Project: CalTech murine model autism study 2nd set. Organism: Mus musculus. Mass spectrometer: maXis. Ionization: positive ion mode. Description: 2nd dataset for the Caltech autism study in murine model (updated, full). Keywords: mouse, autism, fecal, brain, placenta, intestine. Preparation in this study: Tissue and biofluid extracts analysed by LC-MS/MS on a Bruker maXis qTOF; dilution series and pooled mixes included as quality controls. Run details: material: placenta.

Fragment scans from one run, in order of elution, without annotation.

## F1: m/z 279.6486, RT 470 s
95.0834:34 104.1046:34 112.9917:44 125.0009:72 163.1482:24 181.0287:34 184.0718:57 198.9628:38 221.1273:24 240.0995:100

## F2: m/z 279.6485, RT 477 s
104.1072:56 118.9217:34 131.0039:29 149.0095:27 154.9427:28 167.0487:25 184.0718:100 198.9656:22 228.9780:23 240.0930:19

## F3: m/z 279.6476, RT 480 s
104.1038:100 125.0004:54 180.9531:59 184.0832:56 216.9798:78 222.0778:73 231.1358:76 240.1017:90 242.8104:68 246.9660:61

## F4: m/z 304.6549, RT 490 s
105.1100:60 113.0617:49 136.9319:49 161.1400:62 184.0744:100 197.1343:56 204.9586:53 211.1259:65 228.1128:60 296.1535:53

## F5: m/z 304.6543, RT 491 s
104.1060:100 117.0634:69 162.9596:54 217.0791:56 228.9818:52 257.0161:75 257.1299:50 270.8837:50 281.0734:65 296.1617:65

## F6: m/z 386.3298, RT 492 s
85.0265:13 133.0647:54 251.1463:11 281.0728:7 303.1121:8 331.0975:7 341.1974:7 356.8628:8 363.1967:8 386.3306:100

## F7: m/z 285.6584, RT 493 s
112.9922:26 140.9401:23 184.0741:100 198.9641:25 216.9782:38 236.9868:23 267.2213:26 267.8799:41 268.2627:34 273.0029:29

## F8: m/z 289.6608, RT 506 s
137.0523:45 167.1422:30 168.0282:30 184.0762:58 192.8838:44 204.8748:38 212.9525:35 240.0991:100 256.0261:34 281.1625:40

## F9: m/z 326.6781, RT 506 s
81.0746:11 97.1034:12 149.0077:13 162.9491:18 184.0813:18 263.9933:12 281.1581:35 282.3373:11 290.1636:100 301.1708:15

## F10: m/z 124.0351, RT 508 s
84.9582:62 113.9627:37 124.0364:100

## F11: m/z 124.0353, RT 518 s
78.0352:42 84.9655:25 89.0218:40 101.9488:35 106.0215:34 124.0346:100

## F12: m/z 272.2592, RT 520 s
172.1107:18 209.0336:12 221.1502:12 232.9224:13 242.1855:14 243.1929:13 244.2629:29 246.9825:11 249.0333:18 272.2632:100

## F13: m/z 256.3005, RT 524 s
85.1016:10 145.0153:12 149.0470:7 153.0970:9 155.0999:7 212.9138:12 217.0803:9 223.0379:7 239.1631:8 256.2979:100

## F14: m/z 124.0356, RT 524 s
80.0498:100 84.9594:62 102.9698:56

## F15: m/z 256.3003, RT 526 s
97.1056:13 121.0674:8 142.0444:7 180.1880:7 204.0036:8 213.9125:7 224.1038:8 240.1523:8 244.9346:7 256.3016:100

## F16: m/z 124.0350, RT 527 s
123.0559:100 124.0613:11 124.0883:11

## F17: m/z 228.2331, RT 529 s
105.0314:16 139.0553:14 155.0192:18 162.0062:11 185.8268:9 186.9618:9 193.1614:10 202.9979:13 222.9030:11 228.2322:100

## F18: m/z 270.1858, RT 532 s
182.1005:6 212.1403:8 214.0293:7 214.1642:17 215.1618:19 228.0189:5 229.9871:7 239.1479:6 268.2732:6 270.1831:100

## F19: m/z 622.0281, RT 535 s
291.9445:12 341.3029:6 360.1786:6 477.9915:9 554.8763:7 555.0804:7 569.2205:6 600.3036:8 620.4377:6 622.0291:100

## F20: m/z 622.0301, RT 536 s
133.0925:6 184.0709:6 269.9359:13 290.9213:7 344.9406:9 346.9682:6 393.9688:7 443.2535:5 620.3810:8 622.0324:100

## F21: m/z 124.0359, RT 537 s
84.9590:48 96.0448:60 124.0364:100

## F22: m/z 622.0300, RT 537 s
123.0475:5 184.0724:8 310.2923:5 341.3076:6 371.9818:6 443.2542:9 455.9991:6 460.7774:5 540.0058:5 622.0298:100

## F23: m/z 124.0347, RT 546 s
84.9454:61 84.9624:67 106.0276:100 107.0166:85

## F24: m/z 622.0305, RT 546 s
93.0295:6 245.9682:6 247.9352:10 274.9323:10 329.9543:6 341.3041:15 455.9934:7 477.9895:6 619.4667:8 622.0295:100

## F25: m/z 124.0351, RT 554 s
101.9515:100 102.9715:50 115.9628:97

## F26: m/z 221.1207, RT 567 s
91.0546:11 94.0795:13 117.0721:13 141.9581:11 146.0715:11 167.0209:9 174.0274:10 181.1019:12 199.1028:11 221.1205:100

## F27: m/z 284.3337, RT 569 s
98.1060:8 129.0823:13 139.1465:10 210.1164:10 214.1978:10 221.1187:11 224.0523:10 241.0596:9 280.9116:15 284.3335:100

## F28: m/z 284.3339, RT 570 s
113.0569:10 131.0858:8 139.1153:8 139.8770:11 154.9989:9 174.1414:12 186.9491:9 265.2576:8 279.0635:8 284.3311:100

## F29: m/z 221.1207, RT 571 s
74.9745:11 81.0733:13 147.1212:9 167.0235:10 171.0141:14 171.1202:10 194.0231:10 200.9651:9 212.1119:11 221.1203:100

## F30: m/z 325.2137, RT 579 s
84.9601:9 97.0690:11 135.9177:10 171.1155:10 251.9173:11 257.1200:9 261.8841:21 295.0084:10 307.2953:11 325.2104:100

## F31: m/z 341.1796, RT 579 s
127.0779:9 190.0191:7 218.8947:7 238.1453:7 266.9397:7 267.2604:7 274.0804:7 310.8442:13 324.2798:8 341.1772:100

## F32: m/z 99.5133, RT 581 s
79.0043:22 88.0060:27 88.0287:31 97.0116:100

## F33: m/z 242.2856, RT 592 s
85.1003:100 99.1180:28 111.1184:42 143.9788:40 158.0067:26 159.1200:55 179.0220:60 200.9664:43 202.8928:31 228.8592:43

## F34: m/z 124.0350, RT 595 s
115.9648:100 116.9697:80

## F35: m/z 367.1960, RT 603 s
105.0725:7 109.1011:5 158.9932:6 198.0042:6 252.1096:6 259.1676:6 311.3120:6 326.7916:7 340.1888:7 367.1947:100

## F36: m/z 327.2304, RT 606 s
187.1497:9 199.0923:9 212.8817:10 233.1568:9 261.8943:21 281.8919:15 286.3073:15 307.1980:18 325.2694:20 327.2270:100

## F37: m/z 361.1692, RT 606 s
140.9835:33 154.9981:15 167.0002:19 174.9950:15 176.9947:17 193.0114:14 205.0518:16 235.0289:18 359.1734:25 361.1667:100

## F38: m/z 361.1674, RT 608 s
140.9845:40 155.0023:26 169.0134:31 174.9911:32 185.0137:34 189.0054:28 229.0382:39 263.0584:37 359.1735:28 361.1697:100

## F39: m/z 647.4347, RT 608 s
225.0958:2 343.1956:100 344.1994:23 345.2013:2 361.2057:46 362.2039:9

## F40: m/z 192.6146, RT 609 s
81.0682:16 135.0435:37 141.0574:28 152.0492:15 164.0803:15 171.0810:16 172.1006:24 181.1045:100 187.8286:19 190.1095:39

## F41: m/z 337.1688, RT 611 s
153.0193:11 170.9951:12 171.0323:17 174.9894:18 183.0369:16 185.0096:19 189.0065:31 190.0112:12 203.0240:12 337.1677:100

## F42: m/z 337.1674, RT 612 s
140.9847:14 165.0201:17 174.9899:48 185.0198:11 189.0050:27 197.0477:20 201.0078:11 207.0262:11 209.0846:15 337.1683:100

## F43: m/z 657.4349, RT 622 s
163.1125:31 259.1661:48 267.1202:100 268.1300:18 323.1877:88 471.2420:39 489.2491:56 527.3087:32 545.3052:72 546.3198:34

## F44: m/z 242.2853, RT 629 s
86.1051:4 98.1038:3 135.0770:4 158.0891:4 203.0512:5 208.8872:3 211.8811:5 228.8918:4 232.1301:4 242.2866:100

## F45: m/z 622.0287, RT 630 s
290.1648:7 295.1731:5 331.9514:15 367.2606:5 385.2716:4 540.0096:5 568.9443:5 581.9782:4 601.5245:6 622.0289:100

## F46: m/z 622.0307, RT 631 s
196.0595:7 269.9390:8 287.9411:9 310.3303:8 329.9582:9 476.0038:7 540.0022:13 599.0116:8 619.5452:20 622.0289:100

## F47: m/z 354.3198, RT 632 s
75.0264:10 83.0849:10 129.0772:12 184.0737:100 264.2712:48 265.2688:21 313.2916:11 331.3060:56 343.2842:36 354.3212:46

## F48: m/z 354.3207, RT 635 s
77.0037:10 117.0730:13 124.9998:17 184.0737:100 264.2690:71 265.2708:12 313.2989:12 331.2991:28 343.7923:15 354.3219:37

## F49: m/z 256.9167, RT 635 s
85.1056:32 95.0137:31 115.9657:35 121.0985:40 174.9076:36 177.1643:26 211.1835:31 233.8979:46 251.9152:100 252.9044:27

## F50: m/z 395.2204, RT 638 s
174.9893:24 187.0287:23 189.0044:41 331.1620:24 333.1713:24 349.1925:54 367.2074:65 369.1963:36 372.2074:100 374.2017:26

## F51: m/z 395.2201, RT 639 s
158.9952:24 185.0102:25 189.0057:73 199.0037:24 331.1850:27 349.1922:61 351.1873:27 367.1978:98 372.2066:100 374.2037:24

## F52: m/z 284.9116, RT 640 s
101.0620:18 116.9724:18 118.9680:29 139.9865:15 228.1720:21 240.1799:23 242.2535:100 243.2552:29 251.9128:21 279.9061:39

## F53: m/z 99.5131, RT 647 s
88.0030:18 97.0106:100 98.0115:35

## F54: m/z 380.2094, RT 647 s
181.0572:16 189.0069:22 190.9969:22 203.0203:33 337.1623:16 339.1818:33 340.1802:15 341.1777:21 357.1907:100 359.1897:22

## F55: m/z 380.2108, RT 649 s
140.9997:16 143.0015:16 146.9976:11 174.9875:20 181.0544:26 189.0053:49 199.0297:12 339.1799:18 357.1930:100 359.1977:30

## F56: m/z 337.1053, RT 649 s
108.0891:10 155.9920:10 203.0330:12 238.0588:13 241.1029:15 252.1649:13 309.1016:12 312.8950:10 335.1849:17 337.1034:100

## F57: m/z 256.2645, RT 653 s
95.0164:17 114.1003:9 126.9075:12 129.0203:15 147.0865:13 189.0459:9 233.9036:14 235.9043:12 252.9133:10 256.2659:100

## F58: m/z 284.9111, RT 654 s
97.0642:34 210.8856:36 225.8926:41 233.8984:100 238.8649:44 238.8836:57 261.8781:38 261.8983:48 262.9393:51 279.9076:63

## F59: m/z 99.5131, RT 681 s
78.9994:25 88.0060:30 89.0043:14 96.0108:13 97.0113:100 97.0763:13 97.9743:14 98.0050:13

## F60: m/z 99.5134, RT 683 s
88.0032:15 97.0104:100

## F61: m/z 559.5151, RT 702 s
87.0453:3 99.0830:2 184.0731:2 241.1007:2 369.2473:2 452.7255:2 457.2848:4 515.3166:3 557.0561:2 559.5188:100

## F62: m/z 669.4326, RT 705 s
87.0445:10 200.1226:3 233.1830:3 324.1858:3 646.9401:3 666.7823:9 666.9503:16 667.1051:5 667.4516:21 669.4307:100

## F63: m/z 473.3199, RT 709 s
249.0677:37 250.0694:7 275.1576:5 305.1324:41 361.1949:98 362.1963:20 417.2555:61 418.2592:11 471.3294:13 473.3202:100

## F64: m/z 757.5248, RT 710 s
117.0894:3 124.9991:3 184.0742:100 185.0755:3 418.3073:2 473.3149:6 577.5130:3 755.0453:7 755.5465:6 757.5204:63

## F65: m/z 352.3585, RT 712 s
75.8733:4 100.0752:7 184.0744:30 190.9286:6 219.1454:7 233.9635:5 270.2742:5 310.2729:6 343.9188:5 352.3593:100

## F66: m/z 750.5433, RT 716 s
184.0750:100 361.2745:34 364.2593:13 387.2881:27 390.2827:21 609.5240:16 610.5206:11 747.4838:11 748.5904:12 750.5373:57

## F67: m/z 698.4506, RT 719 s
87.0449:13 184.0743:11 229.1480:6 261.1796:3 647.9382:3 675.4439:5 675.9418:6 695.9780:20 696.4784:18 698.4550:100

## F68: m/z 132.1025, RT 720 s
86.0979:75 88.0050:8 97.0106:7 106.0175:10 111.0221:8 112.0086:10 115.9625:19 120.0311:12 121.0237:10 132.1038:100

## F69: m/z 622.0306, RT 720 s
262.2537:10 333.9545:7 475.9934:9 477.9911:6 618.4066:26 618.5475:7 618.9131:9 619.3675:34 620.3644:12 622.0288:100

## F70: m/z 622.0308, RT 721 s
137.1072:7 179.1048:8 540.0137:9 566.6634:8 618.2178:8 618.4095:8 618.9185:14 619.3578:30 620.3812:7 622.0306:100

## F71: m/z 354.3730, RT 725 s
87.1010:24 184.0742:32 192.1475:18 239.2376:17 265.2105:24 284.2455:22 284.2958:100 285.3095:41 312.3334:19 331.9820:17

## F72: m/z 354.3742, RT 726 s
166.1587:9 167.1561:8 184.0722:20 239.2322:9 264.2817:15 281.1328:9 284.2947:74 300.2868:24 331.9733:9 354.3707:100

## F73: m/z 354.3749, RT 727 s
133.9820:13 182.1718:9 184.0705:30 185.0839:13 249.0610:9 262.2577:14 284.2476:9 284.2954:36 300.2925:13 354.3708:100

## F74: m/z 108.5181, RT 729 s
98.0149:12 99.5200:10 108.5193:100

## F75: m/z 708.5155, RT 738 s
184.0740:100 439.2036:40 495.2653:37 551.3364:41 607.3929:22 663.4545:66 664.4643:29 705.5891:28 706.1367:21 706.5504:21

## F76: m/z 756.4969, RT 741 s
87.0451:9 184.0742:30 316.7113:2 733.4904:7 733.9838:3 734.4906:2 753.5189:2 754.0135:20 754.5173:19 756.4954:100

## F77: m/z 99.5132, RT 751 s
74.9401:30 89.0020:25 91.0024:39 97.0110:100 98.0074:51

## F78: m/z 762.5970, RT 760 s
125.0015:4 184.0740:100 185.0825:8 337.2726:6 623.5053:17 624.5111:9 759.5822:6 760.4952:4 760.5848:9 762.6044:29

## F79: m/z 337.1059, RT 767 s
111.0822:10 150.0689:18 159.1168:11 264.0576:9 289.2192:14 295.9212:10 302.8044:13 335.1905:14 335.2155:11 337.1047:100

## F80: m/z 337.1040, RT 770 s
83.0875:8 95.0870:9 123.0420:10 143.0769:8 219.9054:9 249.1744:10 266.8820:8 289.9004:10 318.8875:8 337.1030:100

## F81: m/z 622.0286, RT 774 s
162.9913:8 247.9326:10 316.7015:9 477.9907:9 557.9933:9 573.3541:12 619.3649:73 620.3735:19 620.4733:8 622.0278:100

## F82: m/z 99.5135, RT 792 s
78.9989:8 88.0042:14 92.9483:12 97.0099:100 98.0073:29

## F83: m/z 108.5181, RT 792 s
88.0055:44 97.0121:35 98.0140:100 106.0121:7

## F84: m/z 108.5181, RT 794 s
84.0038:13 89.9495:9 97.0094:28 98.0139:100 100.0099:17 106.0163:13 107.0170:47

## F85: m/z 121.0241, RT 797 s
80.0539:27 80.9333:25 97.0122:57 97.0280:29 99.0276:41 106.0154:100 109.0159:83 115.9608:26 118.0221:61 118.9742:24

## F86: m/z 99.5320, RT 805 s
87.0054:51 87.0894:7 88.0054:42 88.0217:20 96.0099:45 97.0109:100 97.0316:33 98.0069:22

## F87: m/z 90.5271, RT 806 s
78.9650:3 78.9978:6 79.0202:12 82.0164:8 87.0040:52 88.0240:100

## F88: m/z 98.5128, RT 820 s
77.9983:6 86.0091:4 86.9844:3 87.0053:71 90.9482:8 95.0142:3 96.0097:100 97.0122:6

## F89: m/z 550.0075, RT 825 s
115.9596:14 133.9709:21 471.4944:5 526.0049:5 526.4982:8 526.9155:6 526.9930:100 527.4944:36 538.5092:12 539.0055:10

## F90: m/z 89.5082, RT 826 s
78.0001:6 86.0073:6 87.0050:100

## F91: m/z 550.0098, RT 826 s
115.9600:27 131.9781:9 133.9700:24 248.9136:6 525.9989:7 526.9915:100 527.4995:18 527.9951:9 538.5024:17 539.0059:13

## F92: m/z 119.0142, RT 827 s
90.9042:33 94.9444:56 96.0093:41 99.0131:35 105.0151:37 108.0134:100 109.0191:27 112.9603:34 113.9672:34 119.0161:28

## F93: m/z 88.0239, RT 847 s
77.9994:100 84.5040:56 86.0080:96

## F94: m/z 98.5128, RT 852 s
74.9544:9 78.0009:26 86.0076:10 87.0055:100 96.0101:95

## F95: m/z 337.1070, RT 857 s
188.9318:13 206.8883:12 210.9475:9 222.8987:8 240.9207:9 260.8743:9 276.8276:10 332.0240:12 333.1679:10 337.1021:100

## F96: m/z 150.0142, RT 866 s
104.0574:14 110.9784:15 127.0412:12 128.0238:15 131.9302:29 131.9756:12 132.0030:13 133.0322:10 144.9819:9 150.0151:100

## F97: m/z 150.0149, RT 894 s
122.0159:36 126.9708:10 132.0057:23 146.0304:18 146.9982:8 150.0142:100
